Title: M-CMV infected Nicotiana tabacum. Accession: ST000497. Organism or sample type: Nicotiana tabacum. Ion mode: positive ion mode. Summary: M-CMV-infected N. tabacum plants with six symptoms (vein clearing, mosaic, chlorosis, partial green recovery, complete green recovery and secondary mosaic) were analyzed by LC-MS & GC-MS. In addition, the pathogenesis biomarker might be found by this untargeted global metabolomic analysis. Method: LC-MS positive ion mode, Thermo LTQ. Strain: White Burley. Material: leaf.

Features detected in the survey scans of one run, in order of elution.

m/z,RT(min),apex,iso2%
510.3,4.69,1.9e4,-
653.6,4.69,1.8e4,-
795.4,4.69,1.7e4,-
518.1,4.70,7.0e4,-
523.4,4.70,5.9e4,-
466.2,4.70,5.4e4,-
471.4,4.70,4.2e4,-
363.3,4.70,3.1e4,-
344.2,4.70,2.6e4,-
435.6,4.70,2.6e4,-
441.4,4.70,2.5e4,-
157.1,4.70,2.1e4,-
286.4,4.70,1.9e4,-
684.4,4.70,1.6e4,-
92.2,4.70,2.6e4,-
174.1,4.70,2.3e4,-
129.1,4.70,2.3e4,-
734.1,4.70,2.2e4,-
235.1,4.71,8.2e4,-
479.4,4.71,7.5e4,15
389.3,4.71,5.9e4,-
236.1,4.71,3.9e4,-
474.3,4.71,3.1e4,-
411.4,4.71,1.9e4,-
880.0,4.71,1.9e4,-
292.2,4.71,1.7e4,-
295.3,4.72,3.3e4,-
904.3,4.72,1.8e4,-
906.6,4.72,1.6e4,-
223.1,4.72,7.9e4,-
245.3,4.72,2.1e4,-
780.3,4.72,1.9e4,-
339.4,4.73,4.6e4,-
436.3,4.73,3.5e4,-
822.5,4.73,2.8e4,-
258.3,4.73,2.5e4,-
521.4,4.73,2.3e4,-
516.2,4.73,1.9e4,-
545.5,4.74,5.8e4,-
540.2,4.74,5.3e4,-
539.4,4.74,2.9e4,-
587.6,4.74,2.7e4,-
688.4,4.74,2.0e4,-
317.4,4.74,2.0e4,-
355.6,4.74,1.8e4,-
588.3,4.75,2.9e4,-
501.5,4.75,2.6e4,-
593.5,4.75,2.3e4,-
687.4,4.75,2.0e4,-
590.4,4.75,1.8e4,-
866.8,4.76,2.4e4,-
822.6,4.76,3.7e4,-
820.3,4.76,3.6e4,-
831.8,4.76,3.6e4,-
816.5,4.76,3.2e4,-
803.3,4.76,2.9e4,-
498.7,4.76,2.0e4,-
457.5,4.77,4.8e4,-
821.2,4.77,3.8e4,-
452.1,4.77,3.3e4,-
859.4,4.77,2.4e4,-
869.5,4.77,2.2e4,-
836.7,4.77,2.0e4,-
890.3,4.77,1.9e4,-
442.0,4.77,1.8e4,-
278.5,4.78,3.2e4,-
479.3,4.78,3.1e4,-
567.6,4.78,2.9e4,-
830.9,4.78,2.6e4,-
840.2,4.78,2.4e4,-
891.5,4.78,2.3e4,-
939.7,4.78,2.1e4,-
906.3,4.78,2.1e4,-
566.6,4.78,2.0e4,-
700.3,4.78,1.9e4,-
296.2,4.78,3.1e4,-
263.2,4.78,2.3e4,-
288.3,4.79,3.7e4,-
488.7,4.79,1.8e4,-
201.0,4.80,6.1e4,-
427.3,4.80,4.2e4,-
631.6,4.80,3.0e4,-
691.6,4.80,2.4e4,-
398.0,4.80,1.9e4,-
489.4,4.80,1.8e4,-
851.3,4.80,8.4e4,-
340.3,4.80,5.0e4,-
873.5,4.80,3.1e4,-
341.4,4.80,2.4e4,-
850.3,4.80,2.3e4,-
473.8,4.80,2.0e4,-
925.7,4.80,2.0e4,-
697.5,4.80,1.9e4,-
995.0,4.81,2.3e4,-
907.4,4.81,2.0e4,-
384.6,4.82,5.8e4,-
406.5,4.82,5.4e4,-
701.1,4.82,4.7e4,-
361.5,4.82,4.1e4,-
355.9,4.82,4.0e4,-
295.6,4.82,3.4e4,-
321.3,4.82,3.1e4,-
385.4,4.82,2.6e4,-
212.3,4.82,2.5e4,-
357.3,4.82,2.0e4,-
690.0,4.82,1.9e4,-
954.5,4.82,1.8e4,-
628.4,4.82,1.8e4,-
520.6,4.82,1.8e4,-
672.3,4.82,6.8e4,-
227.2,4.82,4.5e4,-
105.2,4.82,4.4e4,-
373.3,4.82,4.1e4,-
393.2,4.82,2.9e4,-
413.3,4.82,2.9e4,-
711.4,4.82,2.7e4,-
791.6,4.82,2.6e4,-
710.2,4.82,2.6e4,-
386.4,4.82,2.6e4,-
714.5,4.82,2.5e4,-
628.9,4.82,2.4e4,-
739.6,4.82,2.3e4,-
685.5,4.82,2.3e4,-
723.5,4.82,2.2e4,-
671.4,4.82,2.1e4,-
717.6,4.82,1.9e4,-
721.4,4.82,1.9e4,-
412.1,4.82,1.8e4,-
823.8,4.82,1.7e4,-
727.6,4.82,1.7e4,-
214.2,4.83,7.6e4,-
672.8,4.83,6.5e4,-
272.3,4.83,3.7e4,-
881.0,4.83,2.6e4,-
441.3,4.83,2.4e4,-
743.3,4.83,2.3e4,-
454.3,4.83,2.2e4,-
215.2,4.83,2.2e4,-
670.6,4.83,2.0e4,-
722.3,4.83,2.0e4,-
689.4,4.83,1.8e4,-
414.4,4.83,1.7e4,-
629.5,4.83,1.7e4,-
415.5,4.84,2.6e4,-
419.3,4.84,2.3e4,-
387.3,4.84,1.9e4,-
822.8,4.84,1.8e4,-
637.8,4.84,1.8e4,-
437.3,4.84,1.7e4,-
240.2,4.84,6.2e4,-
594.0,4.84,5.1e4,-
695.6,4.84,3.6e4,-
999.3,4.84,3.3e4,-
241.2,4.84,2.8e4,-
473.4,4.84,2.3e4,-
367.3,4.84,1.7e4,-
428.5,4.85,3.2e4,-
299.4,4.85,2.6e4,-
863.0,4.85,2.2e4,-
459.4,4.85,2.1e4,-
408.4,4.85,1.9e4,-
378.4,4.85,1.7e4,-
436.7,4.85,1.6e4,-
761.9,4.86,3.8e4,-
235.1,4.86,3.3e4,-
964.1,4.86,3.2e4,-
527.6,4.86,2.6e4,-
795.0,4.86,2.1e4,-
342.1,4.87,4.1e4,-
334.4,4.87,3.2e4,-
904.3,4.87,2.1e4,-
788.3,4.87,2.0e4,-
464.2,4.87,7.2e4,-
445.4,4.87,6.7e4,-
450.3,4.87,4.9e4,-
173.1,4.87,3.6e4,-
969.2,4.87,2.2e4,-
259.2,4.87,1.7e4,-
541.5,4.87,1.7e4,-
949.6,4.87,1.7e4,-
86.3,4.88,7.7e4,-
450.0,4.88,4.0e4,-
543.6,4.88,2.4e4,-
538.3,4.88,1.9e4,-
358.2,4.88,1.7e4,-
233.1,4.88,1.7e4,-
250.2,4.89,4.2e4,-
907.7,4.89,3.7e4,-
508.4,4.89,3.0e4,-
455.4,4.89,2.9e4,-
374.4,4.89,2.3e4,-
792.6,4.89,1.9e4,-
877.9,4.89,1.8e4,-
396.4,4.89,1.7e4,-
906.2,4.89,1.7e4,-
731.5,4.90,5.8e4,-
348.1,4.90,5.7e4,-
353.4,4.90,4.6e4,-
331.3,4.90,4.3e4,-
726.2,4.90,4.3e4,-
295.9,4.90,3.0e4,-
990.8,4.90,2.0e4,-
872.8,4.91,2.5e4,-
389.5,4.91,2.5e4,-
377.4,4.91,2.9e4,-
321.4,4.91,2.1e4,-
724.5,4.91,2.1e4,-
500.3,4.91,1.7e4,-
531.6,4.91,1.7e4,-
286.5,4.92,5.1e4,-
322.2,4.92,4.8e4,-
187.1,4.92,2.8e4,-
668.7,4.92,2.0e4,-
857.6,4.92,1.7e4,-
248.2,4.92,1.7e4,-
507.4,4.93,7.1e4,-
223.2,4.93,5.8e4,-
523.4,4.93,3.9e4,-
892.7,4.93,2.8e4,-
903.3,4.93,2.6e4,-
506.6,4.93,2.3e4,-
699.8,4.93,1.9e4,-
385.1,4.93,1.8e4,-
830.9,4.93,1.8e4,-
524.2,4.93,4.1e4,-
530.7,4.93,3.3e4,-
828.7,4.93,2.4e4,-
813.6,4.93,2.1e4,-
906.6,4.93,2.1e4,-
461.4,4.93,2.0e4,-
596.3,4.93,1.9e4,-
763.7,4.93,1.7e4,-
244.3,4.94,7.7e4,-
965.6,4.94,4.9e4,-
682.4,4.94,2.4e4,-
737.8,4.94,2.2e4,-
689.4,4.94,1.8e4,-
313.3,4.95,9.0e4,-
418.3,4.95,4.2e4,-
779.0,4.95,2.9e4,-
727.4,4.95,2.4e4,-
386.7,4.95,2.3e4,-
417.1,4.95,2.2e4,-
469.5,4.95,2.2e4,-
722.0,4.95,1.8e4,-
878.4,4.95,1.7e4,-
666.6,4.95,1.7e4,-
681.3,4.95,1.6e4,-
738.7,4.95,9.0e4,-
677.8,4.95,6.7e4,-
684.1,4.95,4.9e4,-
227.1,4.95,4.1e4,-
375.4,4.95,3.6e4,-
242.1,4.95,3.3e4,-
795.4,4.95,2.9e4,-
273.3,4.95,2.8e4,-
676.4,4.95,2.4e4,-
718.4,4.95,2.1e4,-
748.3,4.95,1.9e4,-
858.2,4.95,1.9e4,-
698.8,4.95,1.9e4,-
443.3,4.95,1.9e4,-
861.7,4.95,1.6e4,-
372.3,4.96,6.3e4,-
734.0,4.96,3.6e4,-
555.4,4.96,2.8e4,-
690.3,4.96,2.8e4,-
691.6,4.96,2.6e4,-
505.4,4.96,2.6e4,-
247.2,4.96,2.5e4,-
588.1,4.96,2.4e4,-
554.4,4.96,2.3e4,-
707.5,4.96,2.0e4,-
439.4,4.96,2.0e4,-
977.7,4.96,1.9e4,-
553.3,4.96,1.9e4,-
859.6,4.96,1.7e4,-
456.5,4.96,1.7e4,-
589.2,4.96,1.7e4,-
736.3,4.96,1.7e4,-
529.6,4.97,7.8e4,-
713.6,4.97,5.3e4,-
709.2,4.97,3.2e4,-
226.3,4.97,3.1e4,-
724.0,4.97,2.6e4,-
687.5,4.97,2.3e4,-
521.4,4.97,2.3e4,-
669.8,4.97,2.2e4,-
451.3,4.97,1.9e4,-
588.5,4.97,1.9e4,-
645.6,4.97,1.7e4,-
396.2,4.97,1.7e4,-
943.1,4.97,1.7e4,-
509.5,4.97,5.3e4,22
599.4,4.97,4.0e4,-
401.4,4.97,2.0e4,-
308.2,4.97,2.0e4,-
504.3,4.97,1.9e4,-
575.4,4.97,1.8e4,-
536.3,4.97,1.8e4,-
695.9,4.97,1.7e4,-
256.2,4.97,1.7e4,-
368.5,4.98,5.0e4,-
160.6,4.98,3.8e4,-
800.7,4.98,2.2e4,-
675.4,4.98,1.9e4,-
584.6,4.98,1.8e4,-
585.5,4.98,1.7e4,-
654.7,4.98,1.7e4,-
486.6,4.98,1.7e4,-
667.5,4.98,1.6e4,-
905.9,4.99,5.8e4,-
569.5,4.99,5.3e4,-
564.1,4.99,4.7e4,-
158.2,4.99,3.9e4,-
948.1,4.99,3.3e4,-
952.8,4.99,3.0e4,-
876.3,4.99,2.2e4,-
700.7,4.99,1.7e4,-
618.4,4.99,1.7e4,-
502.1,4.99,8.6e4,-
300.3,4.99,5.3e4,-
987.6,4.99,2.8e4,-
887.8,4.99,2.6e4,-
797.1,4.99,2.3e4,-
563.6,4.99,2.3e4,-
232.1,4.99,2.1e4,-
610.5,4.99,2.1e4,-
403.2,4.99,1.7e4,-
671.3,4.99,1.7e4,-
903.9,5.00,6.0e4,-
857.7,5.00,5.2e4,-
784.6,5.00,4.5e4,-
235.1,5.00,2.7e4,-
628.3,5.00,2.4e4,-
593.5,5.00,2.0e4,-
179.2,5.00,1.8e4,-
611.5,5.00,1.8e4,-
364.4,5.00,1.7e4,-
931.8,5.00,1.7e4,-
525.5,5.01,9.1e4,-
183.1,5.01,7.9e4,-
818.6,5.01,6.7e4,-
824.7,5.01,5.7e4,-
324.2,5.01,3.8e4,-
298.4,5.01,3.4e4,-
299.4,5.01,3.1e4,-
520.2,5.01,2.8e4,-
485.5,5.01,2.6e4,-
971.8,5.01,2.6e4,-
633.6,5.01,2.5e4,-
612.3,5.01,2.4e4,-
184.2,5.01,2.4e4,-
568.7,5.01,2.2e4,-
652.0,5.01,2.1e4,-
480.3,5.01,2.0e4,-
758.7,5.01,1.9e4,-
787.9,5.01,1.8e4,-
421.1,5.01,1.8e4,-
771.5,5.01,1.6e4,-
340.1,5.01,5.5e4,-
342.2,5.01,3.3e4,-
686.1,5.01,1.9e4,-
684.6,5.01,1.9e4,-
901.8,5.01,1.8e4,-
994.8,5.02,4.9e4,-
291.3,5.02,4.3e4,-
266.2,5.02,4.0e4,-
271.3,5.02,3.8e4,-
815.7,5.02,2.5e4,-
571.6,5.02,1.8e4,-
244.1,5.03,5.8e4,-
322.3,5.03,3.8e4,-
852.6,5.03,3.6e4,-
564.4,5.03,2.9e4,-
887.0,5.03,2.3e4,-
822.7,5.03,2.1e4,-
565.3,5.03,1.9e4,-
272.4,5.04,5.6e4,-
669.6,5.04,3.8e4,-
825.8,5.04,3.0e4,-
325.5,5.04,3.0e4,-
548.3,5.04,2.8e4,-
408.4,5.04,2.7e4,-
786.5,5.04,2.6e4,-
188.1,5.04,2.1e4,-
923.6,5.04,2.0e4,-
856.7,5.04,1.8e4,-
670.3,5.04,1.7e4,-
666.9,5.04,1.7e4,-
775.6,5.04,1.6e4,-
361.4,5.04,9.1e4,-
355.6,5.04,5.0e4,-
362.4,5.04,4.4e4,-
790.6,5.04,3.6e4,-
326.1,5.04,3.5e4,-
816.6,5.04,3.2e4,-
760.6,5.04,3.1e4,-
547.5,5.04,3.1e4,-
314.2,5.04,3.0e4,-
